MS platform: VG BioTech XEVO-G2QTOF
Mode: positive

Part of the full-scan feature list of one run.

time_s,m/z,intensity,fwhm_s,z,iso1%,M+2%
826,263.860,1.1e2,4,-,-,-
826,304.893,1.3e2,5,-,-,-
826,200.973,1.2e2,6,-,-,-
828,163.965,1.6e2,7,-,-,-
828,100.932,1.3e2,4,-,-,-
828,246.864,1.3e2,5,-,-,-
829,147.934,1.2e2,5,-,-,-
829,116.949,1.2e2,2,-,-,-
831,117.934,3.3e2,7,-,-,-
831,97.968,3.3e2,9,-,-,-
832,187.960,2.8e2,11,-,-,-
832,241.882,1.7e2,3,-,-,-
832,172.976,1.1e2,4,-,-,-
832,202.955,1.1e2,2,-,-,-
832,147.936,1.1e2,3,-,-,-
833,287.888,1.3e2,3,-,-,-
833,156.966,1.9e2,3,-,-,-
833,172.980,1.8e2,3,-,-,-
833,147.931,1.7e2,6,-,-,-
833,303.887,1.1e2,2,-,-,-
834,136.956,3.4e2,5,-,-,-
834,96.963,1.1e2,3,-,-,-
834,156.963,2.0e2,5,-,-,-
834,145.957,1.7e2,7,-,-,-
834,258.878,1.5e2,3,-,-,-
834,131.926,1.5e2,4,-,-,-
834,223.063,1.2e2,5,-,-,-
835,136.948,3.2e2,6,-,-,-
835,145.934,1.8e2,2,-,-,-
835,235.869,1.5e2,10,-,-,-
835,184.962,1.1e2,5,-,-,-
835,187.967,1.7e2,3,-,-,-
835,116.949,1.2e2,3,-,-,-
837,164.948,2.9e2,8,-,-,-
837,171.990,2.4e2,3,-,-,-
837,182.960,2.5e2,4,-,-,-
838,142.957,3.0e2,2,-,-,-
838,171.148,1.2e2,4,-,-,-
838,176.971,1.1e2,3,-,-,-
839,183.993,1.2e2,2,-,-,-
839,133.949,1.1e2,4,-,-,-
839,140.993,1.2e2,3,-,-,-
839,187.963,2.3e2,3,-,-,-
839,100.930,1.3e2,6,-,-,-
839,183.985,1.1e2,1,-,-,-
840,145.954,2.3e2,3,-,-,-
840,147.933,1.4e2,2,-,-,-
840,186.985,2.2e2,3,-,-,-
840,183.988,1.3e2,1,-,-,-
841,154.965,2.2e2,13,-,-,-
841,191.932,1.2e2,1,-,-,-
841,143.962,3.1e2,1,-,-,-
841,187.960,2.7e2,3,-,-,-
841,128.971,1.1e2,2,-,-,-
841,164.948,3.9e2,2,-,-,-
841,140.998,1.6e2,1,-,-,-
842,182.958,1.8e2,3,-,-,-
842,171.994,1.4e2,1,-,-,-
842,180.986,1.4e2,5,-,-,-
842,223.059,1.1e2,2,-,-,-
842,117.936,2.4e2,3,-,-,-
842,191.939,1.2e2,5,-,-,-
842,303.883,1.1e2,2,-,-,-
843,107.954,1.2e2,3,-,-,-
843,154.990,1.9e2,3,-,-,-
843,131.974,1.2e2,3,-,-,-
844,136.953,3.9e2,16,-,-,-
844,97.969,2.6e2,12,-,-,-
844,258.894,1.1e2,5,-,-,-
844,163.964,1.3e2,4,-,-,-
844,184.981,2.2e2,8,-,-,-
844,187.964,2.2e2,4,-,-,-
844,163.966,1.2e2,6,-,-,-
846,241.882,2.5e2,5,-,-,-
846,303.883,1.3e2,5,-,-,-
847,156.965,2.4e2,9,-,-,-
847,96.963,1.4e2,5,-,-,-
847,235.868,1.1e2,7,-,-,-
847,164.947,2.3e2,2,-,-,-
847,140.997,1.6e2,3,-,-,-
847,258.884,1.9e2,2,-,-,-
848,107.951,3.3e2,6,-,-,-
848,184.985,3.2e2,5,-,-,-
848,131.971,1.2e2,3,-,-,-
848,161.972,2.1e2,2,-,-,-
849,145.955,2.1e2,6,-,-,-
849,142.955,3.1e2,2,-,-,-
849,171.995,1.4e2,2,-,-,-
849,186.983,1.3e2,3,-,-,-
849,183.987,1.2e2,2,-,-,-
849,184.991,2.6e2,1,-,-,-
849,100.934,1.2e2,3,-,-,-
849,133.950,1.0e2,3,-,-,-
850,258.888,1.4e2,2,-,-,-
851,235.877,1.2e2,2,-,-,-
852,199.990,1.2e2,2,-,-,-
852,258.893,1.9e2,4,-,-,-
852,171.993,1.9e2,9,-,-,-
852,140.997,1.4e2,2,-,-,-
852,158.005,1.2e2,2,-,-,-
